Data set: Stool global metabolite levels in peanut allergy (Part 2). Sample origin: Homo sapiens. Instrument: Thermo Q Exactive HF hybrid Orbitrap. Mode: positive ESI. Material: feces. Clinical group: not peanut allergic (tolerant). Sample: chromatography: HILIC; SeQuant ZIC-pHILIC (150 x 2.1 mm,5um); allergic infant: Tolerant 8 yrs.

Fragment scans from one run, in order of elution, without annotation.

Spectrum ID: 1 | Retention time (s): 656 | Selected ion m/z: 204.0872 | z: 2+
MZ         Rel. Int.
=====================
55.0189    6.83
84.0453    9.94
84.0814    4.82
86.0608    100.00
87.0448    15.54
98.0608    11.63
101.0239   4.93
104.0717   4.40
140.0708   70.46
144.0655   21.73
158.0815   19.42
168.0657   75.54
186.0765   70.41
204.0856   34.03

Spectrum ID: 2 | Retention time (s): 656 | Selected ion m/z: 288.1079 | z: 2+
MZ         Rel. Int.
=====================
53.0395    1.77
69.0344    0.96
80.0505    1.67
108.0449   28.22
122.0605   1.22
124.0400   1.01
126.0553   12.51
288.1079   100.00

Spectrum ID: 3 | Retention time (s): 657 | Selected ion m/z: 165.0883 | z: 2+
MZ         Rel. Int.
=====================
88.0607    4.49
89.0685    16.08
100.0561   9.88
102.0718   6.31
118.0796   100.00
165.0882   46.09

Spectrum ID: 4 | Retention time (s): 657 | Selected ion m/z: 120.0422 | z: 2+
MZ         Rel. Int.
=====================
56.0504    56.54
57.0344    5.53
74.0609    100.00
84.0452    5.35
102.0555   28.74

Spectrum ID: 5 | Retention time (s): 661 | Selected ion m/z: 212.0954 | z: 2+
MZ         Rel. Int.
=====================
58.0661    5.53
59.0500    1.07
72.0816    3.88
88.0762    1.21
90.0920    2.90
123.0114   3.02
168.0692   1.10
195.0765   0.60
212.0954   100.00

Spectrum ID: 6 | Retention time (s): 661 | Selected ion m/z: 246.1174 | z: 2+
MZ         Rel. Int.
=====================
56.0504    1.68
70.0658    0.94
76.8724    0.79
84.0815    25.59
111.0638   0.92
129.1024   5.27
137.0716   2.03
138.0748   5.03
147.1129   2.44
151.0829   3.16
154.2405   0.79
187.1037   4.00
229.1550   4.36
231.0933   4.51
246.1165   100.00

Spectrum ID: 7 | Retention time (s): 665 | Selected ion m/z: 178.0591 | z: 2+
MZ         Rel. Int.
=====================
54.1273    2.48
58.9358    2.37
60.0450    2.39
63.1936    2.39
70.8986    2.34
77.1146    3.04
77.3255    2.34
77.9435    2.66
86.3628    3.29
96.0449    3.17
96.2239    3.09
114.0547   3.04
118.0499   11.22
132.0658   17.71
133.0372   11.73
142.0498   3.66
155.0187   2.41
159.0635   2.45
160.0608   19.47
160.0966   2.43
178.0580   100.00
183.1521   2.33

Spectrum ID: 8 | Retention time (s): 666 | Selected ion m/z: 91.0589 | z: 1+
MZ         Rel. Int.
=====================
58.9364    6.02
79.0037    3.92
79.8804    5.55
79.8853    6.45
91.0589    100.00

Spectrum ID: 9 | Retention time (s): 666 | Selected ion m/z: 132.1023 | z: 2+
MZ         Rel. Int.
=====================
58.0662    3.99
68.0503    41.02
69.0709    4.62
86.0608    100.00
86.0971    65.43
90.0556    28.78
114.0556   3.52
132.1024   4.45

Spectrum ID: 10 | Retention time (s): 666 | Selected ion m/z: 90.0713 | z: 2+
MZ         Rel. Int.
=====================
51.7678    60.47
54.1255    66.90
58.9347    62.75
70.6955    74.56
72.9814    69.62
73.0376    68.99
73.0854    65.76
73.1178    71.65
76.0555    64.11
76.0805    64.53
76.1271    76.27
79.3934    67.03
79.4415    76.96
79.4748    77.41
79.5028    100.00
82.9564    60.09
83.0127    74.05
83.0430    81.08
86.8949    94.18
95.2939    72.47
100.0810   67.78
107.8800   74.56

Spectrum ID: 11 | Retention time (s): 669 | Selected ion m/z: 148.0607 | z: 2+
MZ         Rel. Int.
=====================
70.0295    6.68
74.0068    13.64
88.0400    100.00
120.0117   7.36
148.0607   12.65

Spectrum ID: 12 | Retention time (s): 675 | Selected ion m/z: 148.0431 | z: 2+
MZ         Rel. Int.
=====================
70.0296    7.45
74.0067    18.02
88.0400    100.00
102.0014   3.45
120.0118   12.12
148.0428   19.06

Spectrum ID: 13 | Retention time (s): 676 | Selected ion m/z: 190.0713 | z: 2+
MZ         Rel. Int.
=====================
56.0503    3.84
84.0451    52.83
90.0557    3.31
101.0238   4.10
102.0555   12.13
126.0552   9.22
126.0917   3.53
130.0501   100.00
144.0660   7.75
144.1021   8.86
148.0606   21.53
154.0501   7.14
172.0606   14.51
172.0969   5.62

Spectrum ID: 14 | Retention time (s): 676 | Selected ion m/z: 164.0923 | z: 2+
MZ         Rel. Int.
=====================
55.0552    21.19
79.2054    3.03
82.7646    3.44
83.0498    10.92
100.0249   14.01
101.0603   41.24
104.0710   11.13
111.0446   51.42
117.0752   19.35
117.0842   4.82
118.0352   3.51
128.0716   6.23
129.0549   100.00
146.0815   26.44
147.0653   47.78
164.0916   31.10

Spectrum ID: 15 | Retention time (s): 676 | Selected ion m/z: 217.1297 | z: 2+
MZ         Rel. Int.
=====================
60.0565    2.20
70.0659    33.84
71.0499    5.03
72.0817    3.03
74.0244    2.49
88.0766    1.42
112.0762   1.25
112.0874   3.94
113.0714   3.67
114.0918   1.75
115.0869   4.66
116.0709   5.93
130.0976   1.20
157.0972   8.07
158.0809   17.90
175.1204   5.03
199.1194   1.63
200.1031   15.31
217.1299   100.00

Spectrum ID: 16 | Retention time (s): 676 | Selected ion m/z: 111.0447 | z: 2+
MZ         Rel. Int.
=====================
55.0189    12.19
55.0552    98.93
73.3381    3.67
76.4173    3.19
76.4652    3.05
76.5113    3.35
76.5170    3.39
79.8758    3.98
79.8820    3.62
83.0499    100.00
84.0646    4.87
94.0489    4.87
95.7102    3.41
107.8827   4.79
111.0450   24.24

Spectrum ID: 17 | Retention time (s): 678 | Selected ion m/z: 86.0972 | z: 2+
MZ         Rel. Int.
=====================
58.9343    0.98
65.2169    1.05
67.8535    1.14
67.9552    1.05
69.0706    9.67
70.5810    0.96
70.6016    0.98
70.6489    1.35
70.6704    1.30
70.6753    1.18
73.6121    0.95
73.6247    1.12
73.7151    0.96
73.7197    1.18
76.7880    1.16
80.1649    1.28
80.2727    0.99
81.2745    1.04
86.0971    100.00
87.6170    0.98
91.7736    0.99
96.2191    1.00

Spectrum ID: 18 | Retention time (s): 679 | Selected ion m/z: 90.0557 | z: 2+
MZ         Rel. Int.
=====================
58.9350    3.76
63.7089    3.23
64.4128    3.90
65.7113    3.32
73.0849    4.32
74.2177    4.28
76.7832    4.37
77.9430    6.00
80.0360    3.58
80.0411    5.11
80.0613    4.74
80.1182    3.74
80.2087    3.74
83.6577    4.93
86.3602    3.99
87.5019    4.30
87.6191    3.62
90.0556    100.00
96.1646    4.07
96.2246    4.81
99.8508    3.29
106.0714   3.52

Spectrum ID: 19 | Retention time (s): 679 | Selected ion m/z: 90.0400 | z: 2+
MZ         Rel. Int.
=====================
72.0816    81.45
73.0850    100.00

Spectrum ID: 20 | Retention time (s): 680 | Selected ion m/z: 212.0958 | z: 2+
MZ         Rel. Int.
=====================
58.0660    4.97
72.0816    3.39
88.0766    0.96
90.0920    3.29
112.0398   0.60
123.0112   2.52
140.0343   1.03
168.0693   0.53
212.0953   100.00

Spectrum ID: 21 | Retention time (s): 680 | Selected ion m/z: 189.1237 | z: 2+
MZ         Rel. Int.
=====================
56.0504    3.97
67.0552    3.57
84.0815    100.00
88.0400    3.64
126.0918   6.48
129.1025   51.76
130.0866   14.42
147.1128   11.63
153.1021   4.02
154.1228   6.45
171.1133   4.86
172.0970   10.02
189.1236   43.07

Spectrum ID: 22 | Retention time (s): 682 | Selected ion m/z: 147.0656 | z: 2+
MZ         Rel. Int.
=====================
55.0551    10.63
56.0505    6.03
59.0501    3.14
83.0498    5.32
84.0451    100.00
101.0603   22.09
101.0714   5.85
111.0446   12.15
129.0551   6.68
130.0502   89.65

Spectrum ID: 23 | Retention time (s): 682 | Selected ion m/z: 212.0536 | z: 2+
MZ         Rel. Int.
=====================
58.0660    39.13
59.0501    5.12
70.0659    4.78
72.0816    29.24
80.1709    7.77
88.0765    12.49
90.0920    22.42
112.0400   5.02
123.0115   24.75
140.0345   11.35
168.0688   11.49
212.0541   100.00

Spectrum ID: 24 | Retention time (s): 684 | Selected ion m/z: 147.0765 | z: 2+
MZ         Rel. Int.
=====================
55.0551    8.14
56.0504    5.73
83.0500    3.38
84.0452    100.00
101.0603   18.15
101.0714   7.23
111.0447   8.83
129.0551   5.15
130.0502   93.26
147.0767   9.38

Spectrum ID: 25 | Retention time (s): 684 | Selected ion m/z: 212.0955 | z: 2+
MZ         Rel. Int.
=====================
58.0661    5.97
59.0499    1.04
70.0662    1.06
72.0815    4.70
88.0764    1.63
90.0921    3.06
112.0400   1.60
123.0113   3.52
140.0343   1.13
167.0793   0.61
168.0686   1.13
212.0953   100.00

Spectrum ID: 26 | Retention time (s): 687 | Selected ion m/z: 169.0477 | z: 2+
MZ         Rel. Int.
=====================
73.1952    3.00
76.2671    3.31
79.5722    3.74
79.5770    3.39
79.5848    3.63
79.6209    3.19
83.1488    4.10
83.1948    4.65
86.3624    3.16
87.0213    4.54
107.8780   4.06
134.0603   40.43
151.0480   70.95
152.0320   40.80
152.0708   100.00
169.0456   34.18

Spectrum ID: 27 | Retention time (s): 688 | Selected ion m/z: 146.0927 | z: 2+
MZ         Rel. Int.
=====================
60.0565    9.48
69.0344    4.54
83.0611    1.16
86.0608    27.83
87.0448    35.30
104.0711   11.27
111.0556   3.65
128.0821   9.03
129.0661   3.19
146.0926   100.00

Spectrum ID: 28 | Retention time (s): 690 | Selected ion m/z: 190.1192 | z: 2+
MZ         Rel. Int.
=====================
56.0504    12.38
84.0452    63.82
84.0815    56.88
85.0848    36.08
86.0609    4.24
100.0763   4.15
102.0554   13.13
127.0866   19.47
128.0709   4.23
129.1025   9.91
130.0501   100.00
130.0866   4.21
130.1063   24.69
131.0898   8.23
144.0660   5.10
147.1128   3.44
148.0607   22.36
148.1170   5.27
154.0500   11.35
172.0605   5.98
172.1156   3.20
173.0917   41.36

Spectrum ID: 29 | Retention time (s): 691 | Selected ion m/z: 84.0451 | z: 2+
MZ         Rel. Int.
=====================
54.1264    2.32
56.0504    48.49
68.1525    1.51
73.7547    1.67
73.8277    1.62
74.1282    1.56
76.9761    2.07
77.1435    2.08
77.9419    2.09
80.2834    1.72
84.0452    100.00

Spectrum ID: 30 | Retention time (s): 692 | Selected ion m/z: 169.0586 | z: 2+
MZ         Rel. Int.
=====================
54.1290    3.70
70.4548    4.22
73.4228    3.65
76.5773    4.10
76.5830    3.33
79.9025    4.70
79.9450    3.33
79.9516    4.61
83.5332    3.28
83.5406    5.31
87.2773    3.11
87.3832    3.41
91.4383    3.34
96.2285    3.41
100.0758   3.46
107.8845   3.76
134.0604   35.01
151.0482   52.88
152.0325   22.44
152.0707   100.00
169.0596   13.48
183.3515   3.19
